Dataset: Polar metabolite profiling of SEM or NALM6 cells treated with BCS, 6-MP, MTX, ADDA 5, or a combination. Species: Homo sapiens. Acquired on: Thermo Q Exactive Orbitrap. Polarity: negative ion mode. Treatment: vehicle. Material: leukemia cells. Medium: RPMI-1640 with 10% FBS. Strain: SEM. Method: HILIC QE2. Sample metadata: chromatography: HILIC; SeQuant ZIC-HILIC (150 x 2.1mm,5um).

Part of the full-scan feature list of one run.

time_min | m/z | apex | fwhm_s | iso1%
9.90 | 144.032 | 3.1e5 | 20 | -
9.90 | 179.047 | 3.0e5 | 15 | -
9.90 | 309.061 | 2.1e5 | 9 | -
9.90 | 558.066 | 1.8e5 | 10 | -
9.90 | 153.068 | 1.7e5 | 12 | -
9.90 | 154.997 | 1.6e5 | 6 | -
9.90 | 658.135 | 1.5e5 | 23 | -
9.90 | 290.100 | 1.5e5 | 19 | -
9.92 | 247.094 | 7.3e5 | 17 | -
9.92 | 89.024 | 2.1e6 | 9 | -
9.92 | 305.064 | 2.1e6 | 13 | 10
9.92 | 96.970 | 2.0e6 | 4 | -
9.92 | 124.000 | 1.7e6 | 15 | -
9.92 | 155.036 | 3.0e5 | 18 | -
9.92 | 108.005 | 2.9e5 | 29 | -
9.92 | 151.995 | 2.8e5 | 23 | -
9.92 | 251.024 | 2.8e5 | 15 | -
9.92 | 153.032 | 2.1e5 | 25 | -
9.92 | 226.084 | 1.9e5 | 11 | -
9.92 | 112.042 | 1.8e5 | 28 | -
9.92 | 156.014 | 1.7e5 | 31 | -
9.92 | 286.050 | 1.7e5 | 12 | -
9.92 | 198.061 | 1.6e5 | 7 | -
9.92 | 438.087 | 1.4e5 | 7 | -
9.95 | 291.084 | 1.6e6 | 12 | 11
9.95 | 259.057 | 8.0e5 | 12 | 13
9.95 | 319.031 | 6.1e5 | 17 | 13
9.95 | 126.021 | 4.3e5 | 26 | -
9.95 | 979.134 | 2.5e5 | 12 | -
9.95 | 614.145 | 2.3e5 | 22 | -
9.95 | 352.998 | 2.3e5 | 10 | -
9.95 | 276.044 | 2.3e5 | 15 | -
9.95 | 109.042 | 2.2e5 | 54 | -
9.95 | 181.993 | 1.8e5 | 31 | -
9.95 | 246.062 | 1.7e5 | 15 | -
9.97 | 151.053 | 6.3e5 | 25 | -
9.97 | 193.063 | 6.2e5 | 15 | -
9.97 | 124.042 | 5.0e5 | 19 | -
9.97 | 76.012 | 3.8e5 | 12 | -
9.97 | 198.987 | 1.9e5 | 32 | -
9.97 | 115.041 | 1.5e5 | 6 | -
9.99 | 363.034 | 3.7e5 | 13 | -
10.00 | 275.041 | 1.8e6 | 16 | -
10.00 | 154.052 | 5.3e5 | 16 | -
10.00 | 196.062 | 5.1e5 | 19 | -
10.00 | 458.040 | 3.5e5 | 16 | 29
10.00 | 341.045 | 2.8e5 | 13 | -
10.00 | 172.063 | 2.5e5 | 22 | -
10.00 | 446.034 | 2.3e5 | 11 | 28
10.00 | 273.073 | 2.0e5 | 38 | -
10.00 | 93.035 | 1.9e5 | 29 | -
10.00 | 137.026 | 1.8e5 | 39 | -
10.00 | 77.013 | 1.5e5 | 9 | -
10.02 | 71.014 | 1.1e6 | 9 | -
10.02 | 336.105 | 4.3e5 | 16 | 14
10.02 | 128.000 | 4.1e5 | 39 | -
10.02 | 199.991 | 2.8e5 | 26 | -
10.02 | 142.052 | 2.8e5 | 20 | -
10.02 | 213.002 | 2.7e5 | 18 | -
10.02 | 212.057 | 2.2e5 | 31 | -
10.02 | 171.140 | 1.9e5 | 38 | -
10.02 | 81.046 | 1.7e5 | 41 | -
10.02 | 138.003 | 1.5e5 | 34 | -
10.04 | 248.078 | 4.1e5 | 13 | -
10.04 | 414.070 | 2.7e5 | 19 | -
10.05 | 199.026 | 4.1e5 | 18 | -
10.05 | 289.020 | 3.2e5 | 15 | -
10.05 | 200.987 | 2.1e5 | 23 | -
10.05 | 214.073 | 1.7e5 | 23 | -
10.06 | 260.993 | 2.5e5 | 6 | -
10.06 | 276.987 | 2.3e5 | 3 | -
10.07 | 413.067 | 1.5e6 | 23 | -
10.07 | 274.057 | 9.5e5 | 23 | -
10.07 | 365.084 | 6.6e5 | 13 | 15
10.07 | 136.042 | 4.4e5 | 29 | -
10.07 | 116.984 | 1.8e5 | 12 | -
10.07 | 166.062 | 1.8e5 | 19 | -
10.07 | 529.085 | 1.8e5 | 12 | -
10.07 | 264.073 | 1.6e5 | 20 | -
10.07 | 309.047 | 1.5e5 | 13 | -
10.07 | 228.052 | 1.4e5 | 13 | -
10.09 | 249.062 | 4.7e5 | 16 | -
10.09 | 267.072 | 2.8e5 | 17 | -
10.09 | 346.056 | 2.5e5 | 15 | 13
10.09 | 189.041 | 1.6e5 | 10 | -
10.09 | 369.004 | 1.5e5 | 13 | -
10.09 | 165.068 | 1.5e5 | 25 | -
10.12 | 191.011 | 3.3e5 | 16 | -
10.12 | 229.036 | 2.6e5 | 31 | -
10.14 | 382.080 | 3.8e5 | 16 | -
10.14 | 339.057 | 9.0e5 | 13 | 15
10.14 | 189.053 | 8.0e5 | 31 | -
10.14 | 457.056 | 7.7e5 | 22 | 20
10.14 | 318.095 | 6.0e5 | 12 | -
10.14 | 218.031 | 4.7e5 | 39 | -
10.14 | 364.070 | 3.2e5 | 19 | -
10.14 | 381.543 | 2.1e5 | 14 | -
10.14 | 165.021 | 2.0e5 | 45 | -
10.14 | 175.088 | 1.6e5 | 10 | -
10.14 | 221.031 | 1.5e5 | 18 | -
10.17 | 147.025 | 5.3e5 | 6 | -
10.17 | 243.026 | 3.0e5 | 15 | -
10.17 | 146.984 | 3.0e5 | 9 | -
10.17 | 190.951 | 2.6e5 | 9 | -
10.17 | 128.982 | 2.5e5 | 7 | -
10.17 | 510.121 | 2.1e5 | 10 | -
10.17 | 323.028 | 1.7e5 | 9 | -
10.17 | 311.062 | 1.7e5 | 14 | -
10.17 | 246.110 | 1.5e5 | 9 | -
10.19 | 217.036 | 4.8e5 | 56 | -
10.19 | 160.042 | 3.0e5 | 25 | -
10.19 | 191.092 | 2.9e5 | 9 | -
10.19 | 447.090 | 2.1e5 | 28 | -
10.19 | 528.132 | 1.4e5 | 15 | -
10.22 | 302.534 | 1.7e6 | 13 | 30
10.22 | 129.016 | 5.0e5 | 7 | -
10.22 | 147.078 | 3.6e5 | 16 | -
10.22 | 481.040 | 2.8e5 | 10 | -
10.22 | 256.237 | 1.9e5 | 62 | -
10.22 | 444.017 | 1.6e5 | 19 | -
10.24 | 584.124 | 3.4e5 | 18 | -
10.24 | 465.089 | 4.8e5 | 26 | -
10.24 | 613.143 | 4.3e5 | 12 | -
10.24 | 251.018 | 2.6e5 | 12 | -
10.24 | 186.954 | 2.5e5 | 16 | -
10.24 | 566.114 | 2.3e5 | 26 | -
10.24 | 301.018 | 2.0e5 | 5 | -
10.24 | 95.980 | 1.8e5 | 10 | -
10.26 | 502.981 | 2.2e5 | 19 | -
10.26 | 425.004 | 1.1e6 | 19 | -
10.26 | 147.025 | 8.3e5 | 19 | -
10.26 | 403.062 | 5.6e5 | 15 | -
10.26 | 147.039 | 3.4e5 | 6 | -
10.26 | 520.991 | 3.4e5 | 16 | 31
10.26 | 461.024 | 2.4e5 | 7 | -
10.26 | 299.039 | 1.8e5 | 19 | -
10.26 | 361.018 | 1.7e5 | 7 | -
10.26 | 463.073 | 1.6e5 | 7 | -
10.26 | 602.135 | 1.4e5 | 15 | -
10.26 | 653.053 | 1.4e5 | 16 | -
10.26 | 409.072 | 1.4e5 | 12 | -
10.28 | 586.993 | 6.1e5 | 4 | -
10.28 | 421.074 | 4.0e5 | 16 | 20
10.29 | 428.950 | 6.7e5 | 20 | 25
10.29 | 375.069 | 3.1e5 | 13 | -
10.29 | 167.046 | 2.5e5 | 19 | -
10.29 | 263.017 | 2.5e5 | 9 | -
10.29 | 513.093 | 1.7e5 | 12 | -
10.29 | 227.202 | 1.6e5 | 6 | -
10.29 | 245.078 | 1.5e5 | 8 | -
10.31 | 530.100 | 3.7e5 | 16 | -
10.31 | 341.073 | 1.3e6 | 22 | 15
10.31 | 227.962 | 1.1e6 | 23 | -
10.31 | 423.040 | 7.2e5 | 18 | -
10.31 | 441.050 | 6.1e5 | 16 | 20
10.31 | 152.982 | 6.0e5 | 25 | -
10.31 | 343.029 | 5.3e5 | 16 | -
10.31 | 208.047 | 4.8e5 | 23 | -
10.31 | 405.029 | 4.7e5 | 18 | -
10.31 | 281.028 | 4.6e5 | 19 | -
10.31 | 396.971 | 4.4e5 | 5 | -
10.31 | 601.071 | 3.3e5 | 14 | 31
10.31 | 347.043 | 3.1e5 | 18 | -
10.31 | 361.040 | 3.1e5 | 22 | -
10.31 | 365.054 | 3.0e5 | 16 | -
10.31 | 341.975 | 2.6e5 | 15 | -
10.31 | 279.948 | 1.9e5 | 13 | -
10.31 | 136.035 | 1.7e5 | 7 | -
10.31 | 236.998 | 1.7e5 | 4 | -
10.31 | 116.984 | 1.6e5 | 6 | -
10.31 | 256.047 | 1.5e5 | 9 | -
10.33 | 617.033 | 4.4e5 | 14 | 40
10.33 | 635.043 | 2.8e5 | 13 | 31
10.34 | 131.000 | 1.5e6 | 22 | -
10.34 | 443.014 | 1.1e6 | 18 | -
10.34 | 131.025 | 8.5e5 | 22 | -
10.34 | 512.090 | 4.6e5 | 19 | -
10.34 | 599.020 | 3.7e5 | 14 | 34
10.34 | 187.026 | 2.2e5 | 51 | -
10.34 | 755.079 | 2.1e5 | 12 | -
10.34 | 377.034 | 1.9e5 | 7 | -
10.34 | 317.063 | 1.8e5 | 20 | -
10.34 | 423.079 | 1.8e5 | 16 | -
10.34 | 619.083 | 1.6e5 | 9 | -
10.34 | 548.111 | 1.5e5 | 9 | -
10.34 | 576.107 | 1.4e5 | 9 | -
10.36 | 260.993 | 2.0e6 | 4 | -
10.36 | 586.993 | 1.9e6 | 3 | 25
10.36 | 183.972 | 1.8e6 | 23 | -
10.36 | 294.083 | 1.6e6 | 26 | -
10.36 | 364.991 | 1.5e6 | 3 | 27
10.36 | 366.068 | 1.4e6 | 25 | 16
10.36 | 273.976 | 1.4e6 | 7 | -
10.36 | 155.001 | 1.3e6 | 4 | -
10.36 | 88.988 | 1.0e6 | 9 | -
10.36 | 276.988 | 9.4e5 | 4 | -
10.36 | 135.058 | 9.3e5 | 6 | -
10.36 | 166.045 | 8.9e5 | 22 | -
10.36 | 393.049 | 7.8e5 | 4 | -
10.36 | 382.063 | 7.4e5 | 6 | 37
10.36 | 103.004 | 7.1e5 | 41 | -
10.36 | 332.062 | 6.9e5 | 3 | -
10.36 | 217.017 | 6.8e5 | 18 | -
10.36 | 73.029 | 6.7e5 | 25 | -
10.36 | 338.073 | 6.3e5 | 3 | -
10.36 | 181.993 | 6.2e5 | 6 | -
10.36 | 146.019 | 6.0e5 | 29 | -
10.36 | 276.073 | 5.4e5 | 13 | -
10.36 | 98.025 | 4.8e5 | 12 | -
10.36 | 363.068 | 4.6e5 | 6 | -
10.36 | 605.004 | 4.5e5 | 4 | -
10.36 | 275.013 | 4.3e5 | 3 | -
10.36 | 303.084 | 3.6e5 | 12 | -
10.36 | 322.078 | 3.5e5 | 3 | -
10.36 | 86.001 | 3.4e5 | 16 | -
10.36 | 234.062 | 3.2e5 | 13 | -
10.36 | 362.993 | 3.1e5 | 3 | -
10.36 | 327.047 | 3.0e5 | 10 | -
10.36 | 304.068 | 2.7e5 | 6 | -
10.36 | 156.031 | 2.6e5 | 7 | -
10.36 | 376.041 | 2.4e5 | 4 | -
10.36 | 449.105 | 2.3e5 | 16 | -
10.36 | 147.050 | 2.3e5 | 7 | -
10.36 | 229.083 | 2.3e5 | 4 | -
10.36 | 114.021 | 2.2e5 | 43 | -
10.36 | 349.041 | 2.1e5 | 4 | -
10.36 | 118.052 | 2.1e5 | 13 | -
10.36 | 426.071 | 2.0e5 | 18 | -
10.36 | 166.055 | 1.8e5 | 47 | -
10.36 | 539.068 | 1.8e5 | 6 | -
10.36 | 494.078 | 1.8e5 | 6 | -
10.36 | 330.046 | 1.7e5 | 5 | -
10.36 | 331.031 | 1.7e5 | 3 | -
10.36 | 431.093 | 1.6e5 | 7 | -
10.36 | 228.052 | 1.6e5 | 4 | -
10.36 | 96.960 | 1.6e5 | 9 | -
10.36 | 247.094 | 1.5e5 | 7 | -
10.36 | 353.053 | 1.5e5 | 4 | -
10.36 | 348.058 | 1.5e5 | 9 | -
10.36 | 179.047 | 1.5e5 | 10 | -
10.36 | 319.048 | 1.5e5 | 15 | -
10.36 | 227.202 | 1.5e5 | 7 | -
10.36 | 144.032 | 1.5e5 | 6 | -
10.36 | 231.063 | 1.5e5 | 3 | -
10.39 | 216.052 | 3.5e5 | 18 | -
10.39 | 558.097 | 2.6e5 | 11 | -
10.39 | 504.009 | 2.6e5 | 10 | -
10.39 | 519.075 | 2.6e5 | 8 | 46
10.39 | 174.014 | 2.5e5 | 20 | -
10.39 | 557.112 | 2.3e5 | 11 | -
10.39 | 338.976 | 1.9e5 | 13 | -
10.39 | 225.052 | 1.7e5 | 10 | -
10.39 | 381.079 | 1.6e5 | 12 | -
10.41 | 396.971 | 2.5e5 | 6 | -
10.41 | 170.047 | 5.5e5 | 21 | -
10.41 | 147.079 | 3.7e5 | 7 | -
10.41 | 191.092 | 2.4e5 | 7 | -
10.41 | 163.053 | 2.0e5 | 18 | -
10.41 | 255.063 | 1.9e5 | 9 | -
10.41 | 249.026 | 1.4e5 | 9 | -
10.43 | 190.073 | 3.4e5 | 28 | -
10.43 | 289.068 | 2.8e5 | 13 | -
10.43 | 181.063 | 2.4e5 | 10 | -
10.43 | 615.017 | 2.3e5 | 9 | 15
10.43 | 193.063 | 2.2e5 | 15 | -
10.43 | 251.041 | 2.0e5 | 9 | -
10.43 | 183.031 | 2.0e5 | 16 | -
10.43 | 518.976 | 1.7e5 | 12 | -
10.43 | 207.052 | 1.4e5 | 6 | -
10.43 | 100.988 | 1.4e5 | 6 | -
10.45 | 368.009 | 6.6e5 | 16 | -
10.46 | 424.042 | 2.2e6 | 13 | -
10.46 | 399.042 | 9.0e5 | 11 | 18
10.46 | 417.053 | 7.1e5 | 10 | 14
10.46 | 119.000 | 4.2e5 | 19 | -
10.46 | 381.049 | 3.3e5 | 18 | -
10.46 | 152.037 | 2.0e5 | 69 | -
10.46 | 193.036 | 1.6e5 | 12 | -
10.46 | 573.107 | 1.4e5 | 10 | -
10.48 | 421.024 | 3.6e5 | 9 | -
10.48 | 633.027 | 1.5e5 | 12 | -
10.48 | 440.999 | 7.4e5 | 10 | -
10.48 | 209.020 | 5.8e5 | 16 | -
10.48 | 140.037 | 4.5e5 | 18 | -
10.48 | 189.022 | 4.2e5 | 13 | -
10.48 | 574.091 | 3.4e5 | 14 | -
10.48 | 422.989 | 3.4e5 | 11 | 13
10.48 | 596.073 | 2.5e5 | 13 | -
10.48 | 77.013 | 2.2e5 | 13 | -
10.48 | 124.042 | 1.8e5 | 28 | -
10.48 | 232.015 | 1.4e5 | 4 | -
10.50 | 406.032 | 2.1e6 | 14 | -
10.51 | 602.988 | 2.0e6 | 3 | 27
10.51 | 426.938 | 1.2e6 | 6 | -
10.51 | 276.987 | 1.2e6 | 4 | -
10.51 | 228.997 | 1.0e6 | 16 | 10
10.51 | 385.063 | 9.4e5 | 3 | -
10.51 | 184.026 | 9.1e5 | 16 | -
10.51 | 122.993 | 9.0e5 | 6 | -
10.51 | 260.993 | 8.3e5 | 4 | -
10.51 | 110.993 | 7.2e5 | 6 | -
10.51 | 166.016 | 5.1e5 | 13 | -
10.51 | 72.993 | 5.0e5 | 23 | -
10.51 | 586.994 | 4.8e5 | 4 | -
10.51 | 233.011 | 3.7e5 | 10 | -
10.51 | 303.975 | 3.1e5 | 6 | -
10.51 | 456.993 | 2.9e5 | 11 | 11
10.51 | 359.074 | 2.5e5 | 17 | -
10.51 | 295.087 | 2.3e5 | 26 | -
10.51 | 162.042 | 1.8e5 | 40 | -
10.51 | 624.972 | 1.7e5 | 6 | -
10.51 | 128.983 | 1.7e5 | 7 | -
10.51 | 136.035 | 1.4e5 | 7 | -
10.51 | 424.055 | 1.4e5 | 11 | -
10.53 | 325.078 | 2.4e5 | 12 | -
10.53 | 437.019 | 1.5e6 | 13 | 16
10.53 | 520.004 | 2.3e5 | 11 | -
10.53 | 598.104 | 1.9e5 | 10 | 13
10.53 | 312.094 | 1.4e5 | 11 | -
10.53 | 107.025 | 1.4e5 | 6 | -
10.53 | 452.994 | 1.4e5 | 9 | -
10.56 | 76.012 | 6.4e5 | 16 | -
10.56 | 438.983 | 5.5e5 | 11 | -
10.56 | 459.001 | 3.1e5 | 13 | 21
10.56 | 163.033 | 2.6e5 | 10 | -
10.56 | 242.031 | 1.6e5 | 13 | -
10.56 | 242.177 | 1.4e5 | 6 | -
10.58 | 201.005 | 9.5e5 | 18 | -
10.58 | 154.982 | 3.8e5 | 19 | -
10.58 | 453.994 | 3.3e5 | 12 | -
10.58 | 534.971 | 1.5e5 | 12 | -
10.61 | 169.993 | 2.3e6 | 6 | -
10.61 | 229.987 | 2.2e6 | 3 | -
10.61 | 602.988 | 1.9e6 | 3 | 25
10.61 | 426.938 | 1.5e6 | 3 | -
10.61 | 276.987 | 1.2e6 | 3 | -
10.61 | 260.993 | 1.2e6 | 3 | -
10.61 | 110.992 | 9.1e5 | 6 | -
10.61 | 367.052 | 7.9e5 | 3 | 12
10.61 | 122.992 | 7.1e5 | 6 | -
10.61 | 364.992 | 5.6e5 | 3 | -
10.61 | 382.063 | 4.5e5 | 3 | -
10.61 | 337.089 | 4.4e5 | 31 | -
10.61 | 385.063 | 4.1e5 | 3 | -
10.61 | 319.078 | 3.8e5 | 3 | -
10.61 | 338.073 | 3.2e5 | 4 | -
10.61 | 260.041 | 2.5e5 | 17 | -
10.61 | 624.972 | 2.4e5 | 2 | -
10.61 | 343.042 | 2.3e5 | 21 | -
10.61 | 116.037 | 2.2e5 | 80 | -
10.61 | 138.003 | 2.1e5 | 4 | -
10.61 | 201.053 | 1.9e5 | 16 | -
10.61 | 175.087 | 1.7e5 | 4 | -
10.61 | 347.043 | 1.6e5 | 4 | -
10.61 | 160.042 | 1.5e5 | 9 | -
10.61 | 284.041 | 1.5e5 | 6 | -
10.61 | 275.088 | 1.5e5 | 4 | -
10.61 | 410.960 | 1.4e5 | 3 | -
10.63 | 232.047 | 2.3e5 | 19 | -
10.63 | 116.984 | 1.7e5 | 34 | -
10.63 | 223.025 | 1.4e5 | 6 | -
10.66 | 86.025 | 3.4e5 | 15 | -
10.66 | 307.067 | 1.6e5 | 15 | -
10.68 | 323.062 | 7.8e5 | 18 | 15
10.68 | 333.059 | 5.3e5 | 11 | 9
10.68 | 172.026 | 2.3e5 | 16 | -
10.71 | 421.099 | 1.4e5 | 15 | -
10.72 | 602.988 | 4.7e5 | 3 | 25
10.73 | 138.987 | 7.9e5 | 6 | -
10.73 | 229.987 | 5.2e5 | 3 | -
10.73 | 351.094 | 4.0e5 | 28 | -
10.73 | 276.987 | 3.8e5 | 3 | -
10.73 | 426.938 | 3.8e5 | 3 | -
10.73 | 260.993 | 3.6e5 | 4 | -
10.73 | 407.083 | 2.3e5 | 24 | -
10.73 | 259.023 | 1.4e5 | 15 | -
10.75 | 379.966 | 4.8e5 | 24 | 19
10.75 | 407.009 | 1.4e5 | 18 | -
10.75 | 369.031 | 2.1e5 | 15 | -
10.77 | 579.964 | 5.9e5 | 22 | -
10.78 | 377.017 | 2.3e6 | 12 | 13
10.78 | 161.047 | 1.5e6 | 13 | 6
10.78 | 392.016 | 1.2e6 | 21 | -
10.78 | 376.021 | 6.0e5 | 12 | -
10.78 | 394.032 | 6.0e5 | 13 | -
10.78 | 365.054 | 3.0e5 | 9 | 8
10.78 | 348.026 | 3.0e5 | 10 | -
10.78 | 107.025 | 1.7e5 | 15 | -
10.78 | 105.017 | 1.7e5 | 19 | -
10.80 | 319.012 | 1.0e6 | 7 | 12
10.80 | 362.006 | 8.9e5 | 8 | -
10.80 | 106.024 | 7.3e5 | 16 | -
10.80 | 182.010 | 7.1e5 | 24 | -
10.80 | 335.976 | 5.9e5 | 21 | -
10.80 | 125.026 | 3.6e5 | 15 | -
10.80 | 580.956 | 3.4e5 | 22 | 22
10.80 | 453.089 | 3.4e5 | 19 | 14
10.80 | 292.068 | 2.9e5 | 20 | 18
10.80 | 318.015 | 2.4e5 | 7 | -
10.80 | 247.027 | 2.2e5 | 8 | -
